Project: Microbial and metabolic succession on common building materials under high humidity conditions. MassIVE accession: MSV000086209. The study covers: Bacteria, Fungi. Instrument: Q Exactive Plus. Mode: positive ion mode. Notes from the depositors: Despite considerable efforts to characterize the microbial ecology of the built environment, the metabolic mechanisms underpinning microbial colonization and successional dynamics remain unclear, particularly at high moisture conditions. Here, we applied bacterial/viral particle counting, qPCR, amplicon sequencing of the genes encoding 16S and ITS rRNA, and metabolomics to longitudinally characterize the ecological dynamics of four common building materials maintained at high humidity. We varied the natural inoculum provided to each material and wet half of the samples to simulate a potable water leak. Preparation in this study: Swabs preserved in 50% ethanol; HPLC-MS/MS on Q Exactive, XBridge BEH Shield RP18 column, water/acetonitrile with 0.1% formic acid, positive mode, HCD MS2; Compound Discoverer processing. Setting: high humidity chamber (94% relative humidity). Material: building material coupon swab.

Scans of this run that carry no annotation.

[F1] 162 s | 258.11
{"mz_array": [258.1136, 230.2124, 194.8799, 184.0752, 125.0016, 115.1514, 113.8775, 104.1087, 86.0980, 84.9613, 80.8935, 80.8889, 75.0275, 71.0748, 60.0822, 57.0714],
 "intensity_array": [130, 37, 35, 42, 158, 27, 24, 1000, 190, 29, 30, 24, 23, 24, 55, 24]}

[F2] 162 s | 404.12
{"mz_array": [372.1017, 362.2441, 361.2422, 360.2407, 351.0783, 300.3354, 167.0581, 152.0260, 151.0443, 151.0260, 150.0477, 149.0466, 122.8335, 97.0303, 75.0277, 72.8801, 65.9453, 62.9988],
 "intensity_array": [81, 83, 134, 254, 63, 62, 69, 117, 140, 605, 323, 1000, 58, 260, 56, 59, 46, 44]}

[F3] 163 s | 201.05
{"mz_array": [177.9584, 175.0353, 159.9482, 156.9852, 155.9768, 138.9747, 137.9660, 130.9684, 114.9582, 114.9501, 113.9654, 108.0461, 102.0931, 101.9518, 96.9396, 88.0774, 83.0872, 81.0715, 80.0512, 74.0617, 72.9388, 70.0748, 69.0715, 69.0350, 67.0560, 57.0714, 56.9663, 55.0559],
 "intensity_array": [98, 118, 307, 151, 133, 110, 848, 336, 378, 823, 346, 1000, 463, 299, 387, 752, 137, 109, 144, 246, 131, 124, 260, 128, 144, 400, 100, 215]}

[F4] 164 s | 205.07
{"mz_array": [205.0718, 188.0740, 149.0253, 146.0618, 141.9610, 121.0305, 113.9659, 85.0302, 80.8734, 72.9390, 72.8822, 71.9184, 62.0886, 57.0713],
 "intensity_array": [153, 55, 1000, 48, 42, 141, 61, 90, 32, 51, 41, 34, 32, 244]}

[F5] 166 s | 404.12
{"mz_array": [372.0987, 362.2427, 361.2413, 360.2410, 209.0986, 193.0237, 169.0370, 167.0581, 153.0234, 152.0269, 151.0441, 151.0258, 150.0472, 149.0469, 116.1467, 97.0302, 80.9115, 75.0280, 73.0484, 56.9664],
 "intensity_array": [41, 143, 278, 270, 33, 42, 73, 69, 56, 57, 76, 567, 263, 1000, 31, 49, 36, 33, 32, 44]}

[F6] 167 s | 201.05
{"mz_array": [175.0352, 159.9474, 137.9664, 130.9687, 114.9584, 114.9503, 113.8770, 108.0462, 101.9517, 88.0775, 57.9363, 57.0714],
 "intensity_array": [1000, 270, 919, 201, 279, 328, 281, 481, 365, 380, 177, 287]}

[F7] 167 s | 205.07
{"mz_array": [205.0711, 188.0728, 150.0292, 149.0251, 146.0618, 121.0299, 118.0670, 113.9657, 93.0357, 89.9773, 85.0303, 57.0713, 56.9662, 55.9360],
 "intensity_array": [145, 412, 49, 1000, 447, 81, 224, 38, 29, 48, 131, 190, 41, 24]}

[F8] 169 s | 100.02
{"mz_array": [95.0272, 83.0872, 83.0508, 81.0716, 69.0351, 59.0507, 56.9663, 56.0509, 55.0557],
 "intensity_array": [137, 662, 200, 365, 208, 199, 901, 120, 1000]}

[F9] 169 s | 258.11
{"mz_array": [258.1135, 217.9918, 125.0018, 113.9658, 113.8755, 104.1089, 98.9853, 86.0980, 84.9613, 75.0280, 57.0715],
 "intensity_array": [213, 59, 233, 68, 58, 1000, 48, 103, 117, 88, 66]}

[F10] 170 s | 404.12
{"mz_array": [372.1005, 362.2414, 361.2436, 360.2439, 239.0060, 167.0571, 153.0226, 152.0268, 151.0437, 151.0255, 150.0478, 149.0468, 113.8749, 97.0303, 76.8909],
 "intensity_array": [97, 261, 457, 268, 57, 99, 66, 91, 182, 351, 315, 1000, 87, 232, 47]}

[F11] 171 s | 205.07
{"mz_array": [174.9244, 149.0253, 121.0305, 110.0454, 100.8579, 93.0353, 89.9741, 85.0302, 81.0254, 70.9224, 67.9872, 65.0402, 57.9417, 57.0713, 53.9971],
 "intensity_array": [76, 1000, 124, 58, 62, 54, 48, 63, 54, 52, 52, 98, 46, 235, 45]}

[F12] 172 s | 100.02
{"mz_array": [89.9745, 83.0874, 83.0508, 81.0715, 79.0557, 77.1078, 71.0509, 69.0350, 59.0507, 56.9664, 55.0559, 55.0194, 53.0401],
 "intensity_array": [110, 504, 382, 224, 135, 93, 184, 88, 200, 1000, 998, 95, 84]}

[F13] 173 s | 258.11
{"mz_array": [258.1135, 217.9928, 210.9901, 172.9554, 170.9171, 146.1785, 136.9331, 125.0020, 116.9651, 104.1088, 91.0357, 86.0983, 84.9615, 81.0712, 76.0408, 75.0278, 63.0956, 59.9059, 56.0116],
 "intensity_array": [119, 55, 50, 59, 222, 55, 62, 85, 52, 1000, 42, 246, 89, 49, 53, 233, 38, 44, 39]}

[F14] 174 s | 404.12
{"mz_array": [372.1008, 362.2436, 361.2439, 360.2409, 277.9744, 224.1514, 190.9451, 167.0579, 152.0266, 151.0443, 151.0262, 150.0473, 149.0471, 102.0195, 97.0299, 89.9749, 72.8808],
 "intensity_array": [106, 73, 325, 132, 74, 57, 61, 90, 119, 78, 530, 248, 1000, 57, 86, 68, 90]}

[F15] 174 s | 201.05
{"mz_array": [183.9246, 182.9643, 175.0346, 160.9501, 159.9481, 155.9764, 154.9435, 137.9658, 130.9683, 128.9526, 114.9580, 114.9498, 113.9652, 108.0462, 102.0930, 101.9518, 96.9394, 95.0871, 88.0775, 84.9611, 74.0615, 72.9386, 69.0714, 67.0558, 57.9362, 57.0712, 56.9661, 55.0556],
 "intensity_array": [194, 248, 333, 115, 447, 231, 278, 1000, 535, 119, 632, 689, 361, 748, 374, 484, 437, 225, 635, 219, 213, 301, 290, 178, 128, 334, 223, 131]}

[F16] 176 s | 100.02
{"mz_array": [83.0871, 83.0508, 81.0712, 79.0559, 69.0352, 67.9299, 57.8907, 56.9662, 55.0556],
 "intensity_array": [709, 159, 212, 147, 162, 113, 125, 1000, 678]}

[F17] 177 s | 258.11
{"mz_array": [258.1136, 211.9190, 208.2112, 172.9804, 170.9163, 166.9217, 150.9865, 137.0619, 136.9337, 128.0723, 125.0017, 113.9657, 104.1087, 98.0975, 93.0716, 86.0982, 85.0303, 84.9613, 72.9387, 60.0823],
 "intensity_array": [86, 57, 69, 58, 141, 57, 77, 66, 93, 62, 113, 72, 1000, 53, 53, 78, 77, 71, 88, 85]}

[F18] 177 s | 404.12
{"mz_array": [362.2448, 361.2433, 360.2428, 268.0109, 234.8965, 214.2702, 167.0582, 151.0437, 151.0262, 150.0473, 149.0466, 122.9548, 97.0303, 72.8799],
 "intensity_array": [97, 226, 212, 63, 57, 69, 76, 197, 392, 281, 1000, 63, 99, 50]}

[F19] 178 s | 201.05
{"mz_array": [183.9252, 182.9652, 160.9503, 159.9487, 137.9665, 136.9338, 132.9605, 130.9683, 127.1030, 116.1093, 114.9581, 114.9503, 108.0464, 102.0932, 101.9517, 96.9395, 95.0876, 88.0774, 81.0717, 74.0616, 72.8803, 71.0870, 69.0714, 67.0558, 57.0714, 56.9665],
 "intensity_array": [188, 158, 133, 165, 646, 136, 143, 194, 87, 122, 214, 228, 388, 447, 175, 398, 104, 1000, 156, 244, 117, 89, 78, 140, 248, 86]}

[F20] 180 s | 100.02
{"mz_array": [83.0872, 72.8792, 69.0349, 59.0504, 56.9663, 55.0557],
 "intensity_array": [480, 195, 228, 184, 1000, 846]}

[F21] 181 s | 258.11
{"mz_array": [217.0777, 211.9189, 193.9325, 184.9327, 170.9167, 170.1085, 154.9440, 136.9331, 128.8620, 128.0726, 125.0018, 113.8743, 104.1088, 98.0981, 92.0172, 89.9758, 86.0981, 85.0301, 84.9615, 82.0668, 75.0275, 65.9491, 60.0824, 56.9663, 55.0557],
 "intensity_array": [94, 102, 122, 64, 328, 68, 98, 105, 58, 157, 130, 71, 1000, 69, 67, 68, 124, 123, 75, 136, 94, 49, 64, 108, 107]}

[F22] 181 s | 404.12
{"mz_array": [372.0986, 362.2436, 361.2436, 360.2418, 357.2055, 303.1270, 243.0591, 153.0233, 152.0257, 151.0441, 151.0262, 150.0473, 149.0469, 122.9408, 120.0276, 113.8765, 97.0302],
 "intensity_array": [94, 259, 557, 422, 62, 55, 53, 64, 110, 96, 521, 384, 1000, 46, 53, 66, 101]}

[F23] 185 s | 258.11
{"mz_array": [255.7462, 243.8170, 193.9332, 184.0772, 170.9162, 154.9428, 153.0543, 137.0618, 128.0729, 125.0019, 105.1125, 104.1089, 89.9763, 86.0983, 85.0302, 82.0667, 75.0278, 72.9388, 57.0713],
 "intensity_array": [80, 82, 111, 74, 184, 88, 86, 160, 159, 137, 70, 1000, 75, 96, 170, 189, 115, 69, 117]}

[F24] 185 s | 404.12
{"mz_array": [362.2413, 361.2457, 360.2404, 271.9486, 200.9389, 167.0576, 151.0435, 151.0259, 150.0474, 149.0466, 69.0751],
 "intensity_array": [96, 260, 143, 66, 76, 109, 129, 441, 273, 1000, 49]}

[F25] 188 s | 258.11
{"mz_array": [212.0942, 170.9175, 160.9912, 154.9436, 136.9327, 130.9769, 128.0728, 125.0019, 117.9617, 113.8772, 111.0443, 104.1089, 89.0052, 86.0981, 85.0301, 84.9614, 82.0668, 75.0276, 72.8803, 65.0741, 56.9661, 55.0557, 53.9084],
 "intensity_array": [99, 95, 66, 67, 78, 59, 113, 136, 76, 91, 57, 1000, 61, 95, 314, 84, 294, 140, 68, 56, 73, 66, 45]}

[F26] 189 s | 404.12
{"mz_array": [361.2442, 360.2417, 169.0367, 167.0573, 156.9415, 152.0263, 151.0434, 151.0258, 150.0472, 149.0465, 129.0759, 113.8763, 97.0301, 89.9716, 74.0273, 72.8799, 53.0142, 50.0648],
 "intensity_array": [342, 256, 82, 71, 65, 139, 96, 754, 318, 1000, 54, 69, 96, 58, 49, 69, 52, 52]}

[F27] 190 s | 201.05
{"mz_array": [182.9646, 175.0354, 160.9513, 159.9481, 158.9513, 156.9848, 155.9773, 138.9745, 137.9657, 130.9681, 128.9528, 119.9624, 114.9583, 114.9501, 113.9659, 108.0462, 102.0931, 101.9516, 98.9855, 96.9392, 88.0777, 74.0616, 72.9390, 71.9308, 69.0714, 57.9363, 57.0714, 55.0558],
 "intensity_array": [328, 123, 172, 707, 145, 197, 156, 153, 988, 855, 190, 182, 1000, 824, 393, 702, 174, 829, 129, 580, 737, 165, 171, 118, 185, 407, 177, 122]}

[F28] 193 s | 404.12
{"mz_array": [372.1031, 362.2404, 361.2445, 360.2436, 281.8188, 281.7379, 169.0373, 167.0570, 153.0232, 151.0437, 151.0262, 150.0466, 149.0469, 110.9205, 103.8581, 97.0302, 75.0282],
 "intensity_array": [102, 83, 452, 391, 56, 56, 67, 68, 65, 59, 423, 208, 1000, 51, 50, 123, 45]}

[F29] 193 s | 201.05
{"mz_array": [160.9518, 159.9487, 156.9847, 137.9661, 130.9677, 116.1090, 114.9582, 114.9500, 113.9653, 113.8743, 112.9576, 111.0456, 108.0464, 102.0930, 101.9516, 96.9394, 95.0877, 93.0716, 88.0774, 81.0715, 77.0767, 74.9185, 72.9387, 72.8788, 71.9309, 67.0559, 57.9362, 57.0714],
 "intensity_array": [222, 437, 123, 920, 841, 131, 937, 676, 148, 147, 147, 106, 620, 524, 480, 211, 104, 117, 1000, 182, 108, 89, 140, 121, 138, 98, 273, 269]}

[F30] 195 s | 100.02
{"mz_array": [89.9752, 83.0873, 83.0509, 81.0715, 80.9269, 71.0508, 69.0351, 59.0508, 56.9665, 55.0559],
 "intensity_array": [115, 568, 463, 559, 93, 105, 134, 371, 1000, 968]}
